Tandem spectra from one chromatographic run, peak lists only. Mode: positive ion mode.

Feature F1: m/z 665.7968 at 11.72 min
add_peak(366.343, 100)
add_peak(534.448, 35)
add_peak(380.243, 32)
add_peak(447.292, 29)
add_peak(651.764, 27)
add_peak(621.424, 26)
add_peak(563.382, 25)
add_peak(438.293, 25)
add_peak(409.278, 23)
add_peak(448.296, 23)
add_peak(438.791, 22)
add_peak(663.476, 22)
add_peak(417.246, 22)
add_peak(313.201, 21)
add_peak(505.333, 19)
add_peak(554.373, 19)
add_peak(186.126, 18)
add_peak(475.287, 18)
add_peak(389.245, 18)
add_peak(367.343, 17)
add_peak(351.231, 16)
add_peak(591.377, 15)
add_peak(348.328, 15)
add_peak(533.320, 15)

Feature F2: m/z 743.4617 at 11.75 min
add_peak(743.460, 100)
add_peak(148.997, 23)
add_peak(599.504, 21)
add_peak(621.486, 18)
add_peak(465.237, 11)
add_peak(487.220, 9)
add_peak(301.213, 7)
add_peak(323.196, 7)
add_peak(600.506, 6)
add_peak(622.492, 6)
add_peak(170.978, 5)
add_peak(466.241, 4)
add_peak(443.253, 3)
add_peak(467.249, 3)
add_peak(573.488, 3)
add_peak(488.223, 3)
add_peak(183.043, 2)
add_peak(597.486, 2)
add_peak(263.236, 2)
add_peak(617.453, 2)
add_peak(619.465, 1)
add_peak(167.008, 1)
add_peak(574.489, 1)
add_peak(639.495, 1)
add_peak(620.480, 1)
add_peak(601.502, 1)
add_peak(489.232, 1)
add_peak(603.536, 1)

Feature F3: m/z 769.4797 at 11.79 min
add_peak(769.477, 100)
add_peak(489.238, 17)
add_peak(467.252, 11)
add_peak(325.214, 10)
add_peak(184.075, 8)
add_peak(767.464, 6)
add_peak(766.446, 5)
add_peak(170.979, 4)
add_peak(599.502, 3)
add_peak(101.068, 3)
add_peak(104.110, 3)
add_peak(465.238, 2)
add_peak(600.508, 2)
add_peak(767.596, 2)
add_peak(487.224, 2)
add_peak(490.232, 2)

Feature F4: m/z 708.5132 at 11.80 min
add_peak(607.392, 100)
add_peak(551.331, 92)
add_peak(663.454, 91)
add_peak(495.269, 61)
add_peak(664.456, 48)
add_peak(608.394, 44)
add_peak(552.333, 38)
add_peak(496.270, 21)
add_peak(665.463, 12)
add_peak(609.401, 11)
add_peak(439.204, 9)
add_peak(553.333, 7)
add_peak(497.272, 6)
add_peak(708.511, 4)
add_peak(440.207, 3)
add_peak(609.349, 2)
add_peak(607.282, 2)
add_peak(383.138, 2)

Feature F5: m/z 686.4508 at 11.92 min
add_peak(686.452, 100)
add_peak(670.787, 5)
add_peak(683.438, 5)
add_peak(417.247, 5)
add_peak(394.244, 5)
add_peak(200.125, 4)
add_peak(649.407, 4)
add_peak(452.271, 4)
add_peak(671.115, 4)
add_peak(591.375, 4)
add_peak(510.325, 3)
add_peak(424.276, 3)
add_peak(475.288, 3)
add_peak(671.408, 3)

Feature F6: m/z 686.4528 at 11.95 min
add_peak(686.449, 100)
add_peak(447.298, 7)
add_peak(649.409, 6)
add_peak(539.341, 6)
add_peak(481.307, 6)
add_peak(423.267, 6)
add_peak(475.287, 6)
add_peak(533.344, 6)
add_peak(671.116, 6)
add_peak(592.384, 5)
add_peak(679.456, 5)
add_peak(670.783, 5)
add_peak(452.784, 5)
add_peak(505.339, 5)
add_peak(203.134, 4)
add_peak(409.769, 4)

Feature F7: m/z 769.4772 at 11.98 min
add_peak(769.477, 100)
add_peak(325.212, 11)
add_peak(489.238, 10)
add_peak(467.252, 8)
add_peak(184.072, 6)
add_peak(767.453, 4)
add_peak(490.241, 4)
add_peak(170.984, 3)
add_peak(766.452, 3)
add_peak(706.594, 2)
add_peak(433.211, 2)
add_peak(573.494, 2)
add_peak(326.211, 2)
add_peak(600.509, 2)
add_peak(468.259, 2)
add_peak(487.224, 2)

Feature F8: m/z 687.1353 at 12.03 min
add_peak(687.137, 100)
add_peak(685.437, 8)
add_peak(616.506, 8)
add_peak(615.494, 5)
add_peak(621.429, 4)
add_peak(617.497, 4)
add_peak(447.284, 4)
add_peak(481.306, 3)
add_peak(496.311, 3)
add_peak(371.238, 3)
add_peak(680.455, 3)
add_peak(438.795, 3)
add_peak(684.454, 3)
add_peak(525.340, 3)
add_peak(496.825, 3)
add_peak(389.265, 3)
add_peak(670.774, 3)
add_peak(438.293, 2)
add_peak(467.315, 2)
add_peak(564.383, 2)
add_peak(437.280, 2)
add_peak(505.330, 2)
add_peak(679.465, 2)

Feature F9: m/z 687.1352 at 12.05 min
add_peak(687.138, 100)
add_peak(685.432, 9)
add_peak(409.269, 6)
add_peak(496.829, 5)
add_peak(438.291, 5)
add_peak(467.315, 4)
add_peak(496.330, 4)
add_peak(447.300, 4)
add_peak(679.465, 4)
add_peak(563.384, 4)
add_peak(505.333, 4)
add_peak(684.461, 3)
add_peak(615.511, 3)
add_peak(621.423, 3)
add_peak(233.177, 2)
add_peak(380.247, 2)

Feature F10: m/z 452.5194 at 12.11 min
add_peak(425.083, 100)
add_peak(228.237, 98)

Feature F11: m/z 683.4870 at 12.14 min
add_peak(615.496, 100)
add_peak(616.501, 41)
add_peak(165.091, 10)
add_peak(617.505, 7)
add_peak(359.255, 5)
add_peak(337.278, 4)
add_peak(616.425, 4)
add_peak(409.272, 4)

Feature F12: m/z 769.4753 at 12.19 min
add_peak(769.476, 100)
add_peak(489.238, 11)
add_peak(767.460, 10)
add_peak(325.213, 10)
add_peak(184.072, 6)
add_peak(467.259, 5)
add_peak(326.215, 4)
add_peak(487.224, 4)
add_peak(490.246, 3)
add_peak(465.231, 3)
add_peak(599.515, 2)
add_peak(327.229, 2)
add_peak(766.436, 2)
add_peak(170.979, 2)
add_peak(641.512, 2)
add_peak(600.512, 2)

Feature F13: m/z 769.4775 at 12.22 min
add_peak(769.475, 100)
add_peak(467.257, 10)
add_peak(325.215, 9)
add_peak(767.469, 8)
add_peak(489.238, 7)
add_peak(184.072, 5)
add_peak(170.978, 4)
add_peak(327.230, 3)
add_peak(766.453, 3)
add_peak(599.505, 3)
add_peak(490.235, 3)
add_peak(323.191, 2)
add_peak(487.220, 2)
add_peak(600.506, 2)
add_peak(461.196, 2)
add_peak(468.248, 2)

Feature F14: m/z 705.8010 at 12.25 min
add_peak(705.800, 100)
add_peak(475.284, 11)
add_peak(417.252, 10)
add_peak(423.273, 10)
add_peak(438.295, 8)
add_peak(703.510, 8)

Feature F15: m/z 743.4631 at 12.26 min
add_peak(743.461, 100)
add_peak(148.997, 26)
add_peak(599.504, 19)
add_peak(621.484, 19)
add_peak(465.238, 17)
add_peak(487.219, 10)
add_peak(301.214, 8)
add_peak(323.195, 6)
add_peak(170.979, 6)
add_peak(467.254, 5)
add_peak(600.508, 5)
add_peak(466.241, 5)
add_peak(443.254, 4)
add_peak(622.490, 4)
add_peak(676.587, 4)
add_peak(573.487, 3)
add_peak(488.222, 3)
add_peak(302.215, 2)
add_peak(489.231, 2)
add_peak(619.461, 2)
add_peak(167.005, 2)
add_peak(639.497, 1)
add_peak(601.502, 1)
add_peak(617.460, 1)
add_peak(409.207, 1)
add_peak(621.417, 1)
add_peak(263.237, 1)
add_peak(324.200, 1)

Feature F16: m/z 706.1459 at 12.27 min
add_peak(706.147, 100)
add_peak(704.567, 13)
add_peak(704.500, 12)
add_peak(703.556, 12)
add_peak(496.325, 7)
add_peak(581.454, 6)
add_peak(447.296, 6)
add_peak(467.308, 5)
add_peak(591.376, 5)
add_peak(641.516, 5)

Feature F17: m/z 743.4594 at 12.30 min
add_peak(743.460, 100)
add_peak(148.998, 20)
add_peak(621.487, 18)
add_peak(465.238, 13)
add_peak(599.502, 12)
add_peak(676.584, 10)
add_peak(487.223, 9)
add_peak(301.212, 7)
add_peak(622.489, 6)
add_peak(323.196, 6)
add_peak(170.979, 5)
add_peak(600.507, 5)
add_peak(677.588, 4)
add_peak(467.255, 3)
add_peak(443.252, 3)
add_peak(488.223, 3)
add_peak(466.246, 2)
add_peak(489.230, 2)
add_peak(573.489, 2)
add_peak(263.237, 2)
add_peak(617.459, 2)
add_peak(444.258, 1)
add_peak(619.468, 1)
add_peak(324.203, 1)
add_peak(167.009, 1)
add_peak(302.206, 1)
add_peak(109.103, 1)
add_peak(574.494, 1)

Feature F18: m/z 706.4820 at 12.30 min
add_peak(706.479, 100)
add_peak(704.505, 11)
add_peak(703.560, 10)
add_peak(467.313, 7)
add_peak(438.288, 6)
add_peak(447.304, 5)
add_peak(577.510, 5)
add_peak(554.379, 5)
add_peak(704.629, 5)
add_peak(496.331, 5)
add_peak(467.813, 4)

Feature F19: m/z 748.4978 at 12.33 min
add_peak(148.997, 100)
add_peak(621.487, 81)
add_peak(745.473, 61)
add_peak(748.498, 37)
add_peak(599.504, 34)
add_peak(622.489, 25)
add_peak(746.473, 23)
add_peak(467.254, 19)
add_peak(600.510, 16)
add_peak(623.492, 9)
add_peak(465.240, 8)
add_peak(744.465, 8)
add_peak(167.008, 8)
add_peak(603.534, 6)
add_peak(625.517, 6)
add_peak(677.598, 6)
add_peak(489.236, 5)
add_peak(601.508, 4)
add_peak(469.271, 4)
add_peak(263.235, 4)
add_peak(468.262, 4)
add_peak(301.210, 3)
add_peak(150.003, 3)
add_peak(466.242, 3)
add_peak(619.473, 3)
add_peak(109.102, 3)
add_peak(620.477, 3)
add_peak(488.220, 2)

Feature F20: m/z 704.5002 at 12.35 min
add_peak(575.499, 100)
add_peak(576.507, 85)
add_peak(679.468, 46)
add_peak(577.530, 41)
add_peak(438.286, 40)
add_peak(186.125, 36)
add_peak(496.829, 30)
add_peak(389.256, 29)
add_peak(409.273, 28)
add_peak(467.812, 27)
add_peak(351.228, 26)

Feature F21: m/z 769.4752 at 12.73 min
add_peak(769.477, 100)
add_peak(325.213, 8)
add_peak(489.239, 6)
add_peak(170.978, 6)
add_peak(487.224, 6)
add_peak(767.456, 5)
add_peak(323.199, 5)
add_peak(467.256, 4)
add_peak(184.072, 4)
add_peak(327.224, 3)
add_peak(465.244, 2)
add_peak(490.242, 2)
add_peak(469.271, 2)
add_peak(326.212, 2)
add_peak(468.265, 2)
add_peak(725.823, 2)
add_peak(329.242, 2)

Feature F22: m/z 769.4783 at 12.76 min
add_peak(769.479, 100)
add_peak(767.461, 7)
add_peak(489.236, 6)
add_peak(465.242, 6)
add_peak(327.226, 5)
add_peak(467.251, 5)
add_peak(487.221, 4)
add_peak(184.073, 4)
add_peak(325.212, 4)
add_peak(170.975, 3)
add_peak(491.254, 3)
add_peak(466.243, 3)
add_peak(323.204, 3)
add_peak(490.236, 3)

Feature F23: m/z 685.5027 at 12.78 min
add_peak(617.514, 100)
add_peak(618.518, 49)
add_peak(619.518, 8)
add_peak(683.428, 4)
add_peak(339.296, 4)

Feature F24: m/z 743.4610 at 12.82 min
add_peak(743.461, 100)
add_peak(148.997, 32)
add_peak(621.486, 31)
add_peak(599.508, 19)
add_peak(465.238, 15)
add_peak(487.222, 13)
add_peak(301.213, 9)
add_peak(467.255, 8)
add_peak(622.493, 7)
add_peak(600.507, 6)
add_peak(323.196, 6)
add_peak(170.981, 5)
add_peak(443.253, 5)
add_peak(617.465, 4)
add_peak(619.467, 4)
add_peak(466.244, 3)
add_peak(133.104, 3)
add_peak(573.483, 3)
add_peak(167.008, 2)
add_peak(263.238, 2)
add_peak(741.591, 2)
add_peak(741.635, 2)
add_peak(150.999, 2)
add_peak(121.101, 2)
add_peak(741.514, 2)

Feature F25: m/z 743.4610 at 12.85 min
add_peak(743.462, 100)
add_peak(148.997, 19)
add_peak(599.506, 15)
add_peak(621.488, 15)
add_peak(465.239, 14)
add_peak(301.215, 8)
add_peak(487.223, 8)
add_peak(466.244, 5)
add_peak(622.493, 5)
add_peak(170.981, 5)
add_peak(323.195, 4)
add_peak(600.510, 3)
add_peak(443.253, 3)
add_peak(619.469, 3)
add_peak(167.009, 2)
add_peak(467.251, 2)
add_peak(573.492, 2)
add_peak(597.490, 2)
add_peak(324.202, 2)
add_peak(617.449, 2)
add_peak(302.218, 2)
add_peak(488.221, 2)
add_peak(601.506, 2)
add_peak(741.519, 1)
add_peak(95.088, 1)
add_peak(468.264, 1)
add_peak(335.265, 1)
add_peak(121.103, 1)

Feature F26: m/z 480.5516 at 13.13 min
add_peak(480.549, 100)
add_peak(365.109, 11)
add_peak(228.232, 3)
add_peak(256.269, 3)

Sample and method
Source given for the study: food metagenome
Acquired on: maXis
Run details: extract: ethanol; method: dilution 1x
Study: GFOP - Food - Plate16 fruit/veg
Tags: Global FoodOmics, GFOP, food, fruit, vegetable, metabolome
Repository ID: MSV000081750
